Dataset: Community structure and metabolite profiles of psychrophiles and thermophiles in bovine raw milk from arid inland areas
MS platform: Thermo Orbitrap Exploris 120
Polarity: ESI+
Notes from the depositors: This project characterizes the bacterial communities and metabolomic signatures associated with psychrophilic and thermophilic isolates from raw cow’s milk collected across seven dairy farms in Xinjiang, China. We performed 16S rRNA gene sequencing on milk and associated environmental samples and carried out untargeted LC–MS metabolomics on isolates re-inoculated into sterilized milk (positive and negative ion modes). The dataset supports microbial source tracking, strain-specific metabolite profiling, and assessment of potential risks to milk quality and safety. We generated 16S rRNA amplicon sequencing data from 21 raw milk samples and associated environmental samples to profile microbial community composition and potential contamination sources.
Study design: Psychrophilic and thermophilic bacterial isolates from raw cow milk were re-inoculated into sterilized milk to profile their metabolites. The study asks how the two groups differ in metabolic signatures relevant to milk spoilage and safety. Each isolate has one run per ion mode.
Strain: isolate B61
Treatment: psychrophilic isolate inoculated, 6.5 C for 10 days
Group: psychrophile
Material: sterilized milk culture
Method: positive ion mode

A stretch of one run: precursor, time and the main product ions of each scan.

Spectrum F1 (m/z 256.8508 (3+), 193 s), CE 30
81.070:25 84.081:12 85.065:16 85.234:6 92.113:7 102.091:100 109.094:8 114.565:9 123.117:96 143.095:58 145.050:19 162.077:15 164.610:12 169.099:10 184.170:8 193.139:100 193.159:10 193.641:26 202.108:83 203.111:7 206.146:6 223.488:12 227.139:13 234.178:20 245.151:23 284.187:9 302.197:62 303.198:14 324.218:16 325.585:8 345.240:30 401.535:7 470.481:7 538.602:7 579.092:7 627.616:7

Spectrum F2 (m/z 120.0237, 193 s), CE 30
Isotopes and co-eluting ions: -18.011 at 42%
41.795:38 59.907:32 62.121:34 76.313:32 80.739:35 120.024:100

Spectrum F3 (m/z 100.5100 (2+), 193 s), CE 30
56.965:18 59.060:100 67.444:13 77.043:14 79.018:88 83.086:15 88.023:25 142.246:14

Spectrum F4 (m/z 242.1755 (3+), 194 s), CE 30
80.370:4 81.070:44 84.081:14 85.065:27 95.086:8 102.092:19 114.566:15 123.079:6 123.117:100 124.121:12 129.995:5 140.144:31 142.597:16 143.094:54 143.596:8 145.050:23 162.077:13 169.098:8 171.126:97 171.628:11 202.108:94 203.112:7 212.164:24 212.666:7 213.890:8 227.140:15 231.900:17 236.879:14 245.150:16 258.170:66 259.172:8 284.186:8 301.214:15 302.196:30 324.224:7 345.240:9

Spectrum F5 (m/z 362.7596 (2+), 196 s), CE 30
76.511:24 79.427:23 80.524:26 115.578:25 174.160:28 212.167:47 229.174:28 312.715:100

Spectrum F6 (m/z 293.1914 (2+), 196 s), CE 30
62.060:14 63.807:10 69.184:12 78.836:12 96.427:12 97.196:12 102.091:88 123.117:57 140.152:11 141.504:11 145.050:16 153.391:13 171.126:13 193.139:49 202.108:100 203.112:14 302.197:25 402.213:17 498.038:12

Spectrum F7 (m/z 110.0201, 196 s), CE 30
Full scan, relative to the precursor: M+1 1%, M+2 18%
42.034:17 77.999:42 86.007:4 87.004:100 88.004:12 96.009:2 97.010:3 98.014:3 99.013:2 107.020:3 110.020:9

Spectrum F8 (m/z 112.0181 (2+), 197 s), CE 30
70.942:6 78.999:6 79.498:6 79.997:4 88.004:100 88.503:19 88.953:2 89.002:67 89.503:3 90.001:5 90.507:3 91.505:3 97.009:24 97.511:3 98.007:16 99.512:41 100.014:6 100.510:22 112.019:3 115.964:12 116.972:4 117.960:7 133.975:8 135.970:3 138.981:5 140.976:2

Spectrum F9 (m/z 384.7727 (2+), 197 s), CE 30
81.070:8 84.081:6 85.065:4 102.091:100 103.095:4 123.117:29 128.107:6 166.159:2 184.135:5 184.170:18 193.139:14 193.641:3 202.108:26 203.111:2 206.147:2 234.178:23 234.680:5 245.150:4 284.186:18 284.684:3 285.184:6 302.196:8 314.714:7 324.216:4 327.228:2 334.728:33 335.230:12 384.773:20 445.254:3 467.347:3 485.286:21 486.288:6 585.375:34 586.378:13 628.421:6

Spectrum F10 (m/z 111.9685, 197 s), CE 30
42.034:20 70.942:4 78.999:9 79.997:3 88.004:100 89.002:48 90.001:3 97.010:30 98.007:13 100.013:2

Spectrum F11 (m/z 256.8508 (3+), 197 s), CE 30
81.070:28 84.081:11 85.065:18 102.092:100 110.122:5 114.566:13 123.079:5 123.117:91 124.121:9 143.094:56 143.596:9 145.050:19 162.076:10 164.609:8 193.139:66 193.641:13 194.142:6 202.107:77 203.110:6 223.489:11 227.139:13 234.179:20 243.147:7 245.150:19 284.186:11 302.197:54 303.196:5 324.216:13 345.238:35 480.370:6

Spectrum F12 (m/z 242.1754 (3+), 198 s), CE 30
81.070:40 84.081:15 85.065:25 95.085:5 102.091:20 114.565:13 123.117:100 124.121:8 140.144:29 142.597:16 143.094:41 143.596:8 144.102:9 145.050:16 162.077:15 162.916:5 171.126:84 171.628:19 202.108:81 203.112:5 208.885:7 212.165:25 212.665:7 227.141:5 231.899:12 236.881:19 245.150:23 258.170:60 259.897:5 301.213:14 302.196:29 324.220:8 325.220:5 345.242:8 371.997:4

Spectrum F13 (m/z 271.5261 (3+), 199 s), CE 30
102.091:48 105.163:22 123.117:79 143.094:62 171.126:36 192.566:27 193.140:61 202.108:100 210.855:23 249.471:26 302.196:33 502.243:28 681.792:26

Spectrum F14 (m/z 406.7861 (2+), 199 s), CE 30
102.092:100 119.345:21 123.117:33 238.338:20 334.729:28 353.835:21 381.461:24 485.291:24 495.502:24 785.409:22

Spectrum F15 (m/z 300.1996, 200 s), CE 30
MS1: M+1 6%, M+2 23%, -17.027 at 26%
102.092:100 182.780:30 193.141:65 202.108:49

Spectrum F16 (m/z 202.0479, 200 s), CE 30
57.070:15 62.060:100 102.092:11 123.116:19

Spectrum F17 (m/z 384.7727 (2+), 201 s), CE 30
81.070:6 84.081:4 102.092:100 103.095:5 123.117:17 128.107:6 184.170:3 193.139:3 202.108:14 234.178:5 284.186:9 302.197:3 384.772:6 402.213:4 467.349:2 585.375:29 586.379:10

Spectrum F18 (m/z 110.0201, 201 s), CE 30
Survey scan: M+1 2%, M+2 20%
42.034:16 77.999:34 86.007:3 87.004:100 88.004:10 96.009:4 97.010:2

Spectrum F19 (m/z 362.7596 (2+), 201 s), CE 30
81.070:13 84.081:6 84.139:8 102.092:100 123.117:37 128.107:9 140.144:19 173.739:7 202.107:31 234.179:9 284.186:6 312.714:7 341.245:22 362.759:13 423.321:11 541.348:23 542.352:11

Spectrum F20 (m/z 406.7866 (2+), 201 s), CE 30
102.092:100 123.117:52 136.053:10 146.098:16 146.118:39 157.752:11 184.170:22 202.108:37 215.152:25 235.671:13 256.191:36 256.693:15 284.188:17 285.186:11 306.697:18 317.246:14 334.728:24 356.740:54 357.245:26 385.275:18 406.785:32 485.282:19 585.375:19

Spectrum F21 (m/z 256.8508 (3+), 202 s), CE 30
81.070:17 84.081:4 85.065:4 95.086:3 102.091:100 103.095:5 123.117:52 124.120:5 128.107:4 145.050:5 162.076:3 164.610:8 184.170:3 193.139:40 193.640:9 202.108:30 203.111:3 284.186:4 293.191:3 302.197:35 303.200:4 324.217:8 345.239:17 346.242:3

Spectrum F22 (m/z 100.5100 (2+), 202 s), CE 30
59.060:100 70.013:27 70.928:16 72.192:16 79.018:67 88.023:36 93.975:16 94.031:13 111.154:14 197.742:14

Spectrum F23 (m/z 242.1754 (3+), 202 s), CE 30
81.070:38 84.081:9 85.065:12 95.086:6 102.091:100 103.095:4 123.117:92 124.120:9 128.107:4 140.144:25 142.597:11 145.050:10 162.077:3 164.610:7 171.126:53 171.627:11 184.134:2 184.170:3 193.139:21 193.640:3 202.108:50 203.112:5 228.124:3 240.160:4 258.170:49 259.174:8 271.178:3 284.187:7 301.213:9 302.196:28 303.201:5 324.217:11 325.223:3 345.239:12 346.243:3 380.279:2

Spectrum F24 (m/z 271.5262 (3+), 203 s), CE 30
102.092:46 114.566:16 123.117:100 124.121:8 140.144:9 143.094:43 143.596:6 145.050:29 146.118:26 162.077:11 164.610:14 165.108:17 169.098:6 171.126:30 171.627:8 186.623:8 193.139:13 202.108:97 203.111:11 215.152:48 215.654:14 227.140:10 230.139:6 238.164:5 245.150:19 246.135:10 256.192:10 258.171:31 259.174:6 284.186:6 302.196:23 324.218:10 345.239:12 346.222:33 347.228:5 389.265:16

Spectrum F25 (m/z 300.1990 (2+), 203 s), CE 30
102.092:100 107.446:19 120.585:20 123.117:80 132.994:20 140.143:43 150.881:22 160.311:20 175.087:18 193.139:73 195.969:21 202.108:51 206.908:19 216.124:76 270.053:20 295.921:20 302.198:40 434.231:21 475.738:22

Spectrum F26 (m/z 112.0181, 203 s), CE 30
42.034:22 43.018:3 70.942:5 78.999:9 79.997:5 88.004:100 89.002:64 90.001:5 97.010:31 98.007:25 100.013:5

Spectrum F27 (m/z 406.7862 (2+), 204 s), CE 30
99.235:8 102.092:100 123.117:39 124.174:10 141.898:10 146.118:26 164.214:11 184.170:14 193.418:11 202.107:17 211.867:9 215.150:19 246.137:12 256.192:18 282.544:9 284.185:12 336.727:15 356.742:40 357.244:19 406.784:12 429.293:10 446.095:10 480.559:10 564.576:9 629.403:31 630.413:15 745.996:11

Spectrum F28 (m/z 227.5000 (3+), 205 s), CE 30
81.070:53 85.065:18 95.086:17 123.117:90 140.144:45 142.597:29 171.126:84 180.512:15 202.109:51 207.400:16 258.171:100 335.594:14 343.535:16 645.161:16

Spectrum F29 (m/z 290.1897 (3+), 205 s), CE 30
106.192:15 109.937:15 123.117:80 143.095:86 145.050:18 162.076:18 184.134:22 202.108:100 227.141:22 245.151:20 310.174:16 329.114:19 613.399:15 626.520:15

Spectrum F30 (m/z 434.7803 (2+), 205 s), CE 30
123.117:60 184.135:37 202.108:100 284.186:27 284.684:87 285.184:33 298.817:24 334.730:31 335.230:23 384.737:21 485.289:25 585.374:39

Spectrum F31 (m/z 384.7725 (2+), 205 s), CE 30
81.070:6 84.081:5 102.091:100 103.095:4 123.117:19 128.107:5 184.170:4 193.139:3 202.108:14 234.178:8 234.679:2 284.186:9 285.187:2 302.196:4 334.727:3 384.772:8 402.214:4 467.349:3 585.375:29 586.379:9

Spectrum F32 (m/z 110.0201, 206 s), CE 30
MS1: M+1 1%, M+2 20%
42.034:17 77.999:35 86.006:4 87.004:100 88.004:10 96.009:4 97.010:3

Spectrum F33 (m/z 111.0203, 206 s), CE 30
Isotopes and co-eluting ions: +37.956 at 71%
42.034:23 77.999:40 78.999:3 87.004:100 88.004:31 89.002:8 96.009:4 97.010:9 98.007:2 99.013:2

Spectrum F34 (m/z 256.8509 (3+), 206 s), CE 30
81.070:22 84.081:5 85.065:10 95.086:5 102.091:100 103.095:4 123.117:61 124.120:6 128.107:5 145.050:7 162.077:4 164.610:10 165.109:4 193.139:39 193.641:10 202.108:41 203.111:4 284.186:10 302.197:39 303.200:5 324.218:7 345.238:20

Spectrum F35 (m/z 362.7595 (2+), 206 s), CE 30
84.053:10 84.081:14 84.283:10 102.091:100 123.117:25 137.455:11 199.285:13 202.109:43 222.743:11 284.184:11 362.760:22 423.324:13 541.350:19

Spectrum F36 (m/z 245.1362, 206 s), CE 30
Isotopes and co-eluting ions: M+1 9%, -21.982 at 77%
56.804:4 97.016:4 143.523:4 190.603:4 245.137:100

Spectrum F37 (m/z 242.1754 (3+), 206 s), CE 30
81.070:41 82.073:3 84.081:10 85.065:11 95.086:8 102.091:97 103.095:4 123.117:100 124.121:7 128.108:5 140.143:25 142.597:8 143.096:3 145.050:10 155.975:3 162.077:3 164.610:9 171.126:38 171.628:10 184.170:4 193.139:24 193.641:8 202.108:49 203.112:5 228.123:4 231.900:9 236.879:8 240.160:4 258.170:49 259.174:8 271.179:5 301.213:6 302.196:25 324.217:7 345.239:18 346.245:5

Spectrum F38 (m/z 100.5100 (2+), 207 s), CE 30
59.061:100 67.510:18 70.013:31 70.894:15 79.018:81 88.023:30 146.708:14 185.235:13

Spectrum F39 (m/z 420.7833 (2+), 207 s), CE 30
102.092:99 111.387:19 117.055:19 123.117:48 174.113:100 202.109:31 385.263:18 480.105:23 585.376:21

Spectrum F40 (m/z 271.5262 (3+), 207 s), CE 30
95.086:5 102.092:100 103.095:5 106.087:5 114.565:7 123.117:79 124.120:7 128.108:5 143.094:4 144.102:4 145.050:15 146.118:31 162.077:5 164.610:19 165.109:6 184.170:3 186.623:5 193.139:31 193.641:7 202.108:40 203.113:3 206.103:3 215.152:31 215.653:9 228.123:3 246.134:14 302.197:28 303.201:4 315.204:4 324.218:9 328.211:3 345.239:15 346.222:26 347.228:6 368.245:3 389.266:12
